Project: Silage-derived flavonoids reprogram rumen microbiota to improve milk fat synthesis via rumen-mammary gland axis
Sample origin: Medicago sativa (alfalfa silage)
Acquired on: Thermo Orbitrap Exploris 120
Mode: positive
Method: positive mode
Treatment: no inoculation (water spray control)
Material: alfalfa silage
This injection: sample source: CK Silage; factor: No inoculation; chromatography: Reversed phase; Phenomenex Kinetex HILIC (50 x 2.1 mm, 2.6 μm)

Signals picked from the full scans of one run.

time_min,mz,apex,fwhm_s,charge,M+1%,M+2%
3.23,453.344,1.4e6,4,2,62,-
3.23,364.212,1.3e6,2,-,-,-
3.23,623.161,1.3e6,3,-,-,-
3.23,430.280,1.2e6,7,-,-,-
3.23,454.317,8.1e6,6,1,27,-
3.23,545.127,6.9e6,3,1,25,-
3.23,85.076,5.9e6,4,-,-,-
3.23,267.120,5.0e6,3,1,12,-
3.23,540.172,4.7e6,4,1,22,-
3.23,348.203,3.6e6,3,-,-,-
3.23,414.285,3.5e6,5,1,23,-
3.23,245.138,3.2e6,3,-,-,-
3.23,366.214,3.0e6,3,-,-,-
3.23,397.256,2.9e6,15,1,24,-
3.23,323.138,2.4e6,3,1,30,-
3.23,266.107,2.2e6,3,-,-,-
3.23,408.224,2.2e6,6,-,-,-
3.23,259.016,2.1e6,3,-,-,-
3.23,178.083,2.0e6,2,-,-,-
3.23,369.118,1.9e6,3,-,-,-
3.23,218.139,1.8e6,3,-,-,-
3.23,217.990,1.4e6,3,-,-,-
3.23,606.318,1.4e6,3,-,-,-
3.23,396.224,1.4e6,3,-,-,-
3.23,355.117,1.3e6,9,-,-,-
3.23,362.218,1.2e6,3,-,-,-
3.24,348.184,3.9e6,4,1,19,-
3.24,297.167,3.1e6,11,-,-,-
3.24,343.118,2.8e6,4,1,19,-
3.24,441.202,2.6e6,3,1,26,-
3.24,373.165,2.2e6,3,1,28,-
3.24,325.107,1.5e6,4,-,-,-
3.24,561.101,1.3e6,3,-,-,-
3.24,240.121,1.2e6,3,-,-,-
3.25,232.136,6.3e6,3,1,19,-
3.25,833.299,6.2e6,5,1,47,-
3.25,417.155,5.5e6,8,1,25,-
3.25,462.286,4.8e6,4,1,30,-
3.25,233.121,4.5e6,3,-,-,-
3.25,271.060,3.8e6,3,1,19,-
3.25,272.129,1.8e6,3,-,-,-
3.25,643.239,1.3e6,6,1,38,-
3.25,351.203,3.4e6,3,-,-,-
3.25,583.218,3.1e6,4,1,33,-
3.25,565.207,1.6e6,5,1,38,-
3.25,594.368,1.5e6,3,1,28,-
3.25,365.182,1.5e6,3,-,-,-
3.25,376.248,1.2e6,6,-,-,-
3.26,615.133,6.5e6,3,1,30,-
3.26,799.172,4.8e6,7,1,41,17
3.26,605.200,3.1e6,4,1,33,-
3.26,411.192,2.4e6,3,1,29,-
3.26,179.070,1.7e6,6,-,-,-
3.26,281.136,1.5e6,4,-,-,-
3.27,371.149,4.5e6,4,1,26,-
3.27,310.165,3.3e6,3,-,-,-
3.27,446.276,1.9e6,12,1,29,-
3.27,623.189,1.5e6,3,-,-,-
3.27,468.332,1.3e6,4,-,-,-
3.27,357.133,7.4e6,3,1,21,-
3.27,265.104,2.1e6,3,-,-,-
3.27,440.301,2.1e6,6,1,28,-
3.27,283.190,1.8e6,5,-,-,-
3.27,533.359,1.6e6,8,1,37,-
3.28,341.194,3.6e6,4,-,-,-
3.28,536.265,1.7e6,3,-,-,-
3.28,237.110,1.3e6,3,-,-,-
3.28,381.181,1.3e6,2,-,-,-
3.28,677.282,1.2e6,5,1,45,-
3.29,380.229,3.7e6,3,1,17,-
3.29,519.203,1.4e6,5,-,-,-
3.29,269.115,1.4e6,3,-,-,-
3.29,383.204,7.2e6,11,1,19,-
3.29,319.129,1.4e6,3,-,-,-
3.29,291.120,1.3e6,4,-,-,-
3.30,663.267,7.4e6,5,1,37,-
3.30,354.191,7.2e6,3,1,21,-
3.30,376.173,3.2e6,3,1,20,-
3.30,229.143,2.8e6,3,-,-,-
3.30,161.132,2.1e6,3,-,-,-
3.30,328.248,2.0e6,8,-,-,-
3.30,137.096,1.7e6,6,-,-,-
3.30,359.196,1.6e6,4,-,-,-
3.30,340.211,1.2e6,3,-,-,-
3.31,269.136,5.3e6,3,1,14,58
3.31,355.154,3.5e6,3,1,23,-
3.31,992.415,2.0e6,3,1,70,34
3.31,344.207,1.8e6,3,-,-,-
3.31,325.143,1.4e6,4,-,-,-
3.31,252.122,1.2e6,3,-,-,-
3.31,227.128,8.4e6,3,1,13,-
3.31,301.118,6.1e6,3,1,18,-
3.31,283.094,5.5e6,3,1,12,-
3.31,285.167,4.8e6,3,-,-,-
3.31,303.050,4.5e6,3,1,18,-
3.31,428.301,4.3e6,5,1,29,-
3.31,209.117,3.6e6,4,1,13,-
3.31,313.162,3.4e6,5,1,14,-
3.31,456.333,3.1e6,4,1,26,-
3.31,245.138,3.0e6,3,-,-,-
